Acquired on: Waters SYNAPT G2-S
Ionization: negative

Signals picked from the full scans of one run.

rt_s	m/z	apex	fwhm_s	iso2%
792	323.125	3.8e2	75	-
792	195.029	2.5e2	29	-
792	144.982	2.3e2	99	-
795	171.983	2.6e2	73	-
795	214.146	2.5e2	29	-
798	241.047	4.4e2	669	-
798	328.184	4.3e2	373	-
798	387.116	2.7e2	119	-
798	281.104	2.6e2	35	-
801	201.994	3.8e2	113	-
801	350.129	3.1e2	26	-
801	485.280	3.0e2	84	-
804	242.083	4.4e2	93	-
804	473.310	4.2e2	44	-
804	309.208	3.9e2	52	-
804	295.187	3.8e2	29	-
804	338.209	2.8e2	12	-
807	272.232	3.8e2	18	-
807	349.241	3.6e2	75	-
807	432.198	3.2e2	69	-
807	313.104	3.1e2	75	-
810	313.203	4.7e2	76	-
810	408.192	4.6e2	70	-
810	336.230	4.4e2	41	-
810	398.233	4.0e2	29	-
810	475.176	4.0e2	61	-
810	287.068	3.9e2	238	-
810	275.168	3.6e2	49	-
810	259.036	3.5e2	165	-
810	337.184	3.3e2	101	-
810	201.114	3.2e2	78	-
815	731.552	3.9e2	29	-
815	627.413	3.7e2	38	-
815	337.168	3.7e2	43	-
818	397.158	4.8e2	26	-
818	297.170	4.6e2	38	-
818	517.357	4.5e2	23	-
818	327.218	4.4e2	50	-
818	367.216	3.8e2	17	-
818	212.911	3.8e2	75	-
